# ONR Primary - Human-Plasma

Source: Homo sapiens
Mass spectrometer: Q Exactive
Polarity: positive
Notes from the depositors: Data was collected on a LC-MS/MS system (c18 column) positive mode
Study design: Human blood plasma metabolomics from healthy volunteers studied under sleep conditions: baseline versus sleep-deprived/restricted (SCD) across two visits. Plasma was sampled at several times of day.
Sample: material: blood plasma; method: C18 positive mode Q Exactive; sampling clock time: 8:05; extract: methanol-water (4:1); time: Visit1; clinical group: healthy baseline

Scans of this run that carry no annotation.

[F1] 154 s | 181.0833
| m/z | rel. int. |
|---|---|
| 56.9652 | 54 |
| 57.9354 | 6 |
| 67.9351 | 7 |
| 97.9912 | 11 |
| 111.9678 | 7 |
| 116.0022 | 14 |
| 116.9720 | 100 |
| 134.0123 | 16 |
| 139.0067 | 7 |
| 139.9815 | 8 |
| 139.9889 | 9 |
| 140.9509 | 43 |
| 148.9616 | 12 |
| 181.0846 | 16 |

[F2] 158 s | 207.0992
| m/z | rel. int. |
|---|---|
| 84.9598 | 100 |
| 102.9703 | 13 |
| 125.9865 | 7 |
| 143.9972 | 29 |
| 149.0601 | 7 |
| 207.0990 | 57 |

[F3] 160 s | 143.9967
| m/z | rel. int. |
|---|---|
| 60.9580 | 2 |
| 78.9971 | 2 |
| 84.9597 | 100 |
| 97.0074 | 23 |
| 98.0963 | 1 |
| 102.0130 | 5 |
| 102.9701 | 24 |
| 104.0089 | 1 |
| 120.0235 | 60 |
| 120.9804 | 11 |
| 121.0266 | 1 |
| 121.9660 | 5 |
| 122.0191 | 79 |
| 143.9964 | 2 |

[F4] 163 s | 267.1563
| m/z | rel. int. |
|---|---|
| 50.9280 | 4 |
| 58.0653 | 4 |
| 117.0572 | 11 |
| 121.1455 | 5 |
| 126.9314 | 4 |
| 143.0729 | 6 |
| 159.9517 | 6 |
| 225.9671 | 44 |
| 267.1561 | 100 |

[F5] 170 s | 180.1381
| m/z | rel. int. |
|---|---|
| 56.9652 | 51 |
| 72.9373 | 3 |
| 97.9911 | 22 |
| 113.9639 | 2 |
| 116.0017 | 28 |
| 116.9718 | 31 |
| 123.0678 | 3 |
| 134.0122 | 25 |
| 139.9875 | 12 |
| 148.9612 | 2 |
| 152.0232 | 3 |
| 166.0771 | 4 |
| 171.8665 | 2 |
| 180.1378 | 100 |

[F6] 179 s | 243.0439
| m/z | rel. int. |
|---|---|
| 56.9652 | 5 |
| 105.0332 | 6 |
| 115.9363 | 2 |
| 119.8324 | 3 |
| 139.1500 | 3 |
| 142.0448 | 2 |
| 179.0014 | 11 |
| 197.0120 | 100 |
| 215.0224 | 41 |
| 220.0273 | 4 |

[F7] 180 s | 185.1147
| m/z | rel. int. |
|---|---|
| 57.0419 | 3 |
| 61.9225 | 3 |
| 66.0004 | 3 |
| 84.9597 | 81 |
| 102.9705 | 15 |
| 120.9805 | 7 |
| 134.0121 | 4 |
| 143.9969 | 8 |
| 162.0074 | 18 |
| 185.1145 | 100 |

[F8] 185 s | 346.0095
| m/z | rel. int. |
|---|---|
| 70.0655 | 19 |
| 71.9295 | 5 |
| 72.9376 | 10 |
| 90.9472 | 11 |
| 99.0915 | 5 |
| 112.0994 | 100 |
| 114.9347 | 13 |
| 116.9506 | 8 |
| 132.9451 | 4 |
| 157.0054 | 6 |
| 174.0089 | 4 |
| 229.9984 | 4 |
| 243.0064 | 6 |
| 302.0186 | 29 |

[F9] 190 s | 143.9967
| m/z | rel. int. |
|---|---|
| 60.9580 | 2 |
| 78.9974 | 3 |
| 79.0180 | 3 |
| 84.9597 | 84 |
| 88.0231 | 2 |
| 88.0756 | 1 |
| 97.0076 | 26 |
| 102.0129 | 2 |
| 102.9702 | 22 |
| 120.0236 | 62 |
| 120.9648 | 2 |
| 120.9805 | 9 |
| 121.9660 | 7 |
| 122.0191 | 100 |

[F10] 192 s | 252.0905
| m/z | rel. int. |
|---|---|
| 51.0491 | 6 |
| 155.1270 | 7 |
| 229.0748 | 100 |
| 247.0847 | 33 |

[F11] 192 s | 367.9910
| m/z | rel. int. |
|---|---|
| 81.0843 | 66 |
| 115.1339 | 64 |
| 246.7304 | 69 |
| 264.9869 | 100 |
| 307.1116 | 75 |

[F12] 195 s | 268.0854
| m/z | rel. int. |
|---|---|
| 71.0952 | 4 |
| 80.9288 | 4 |
| 189.0437 | 5 |
| 227.0592 | 45 |
| 245.0692 | 100 |
| 263.0797 | 44 |
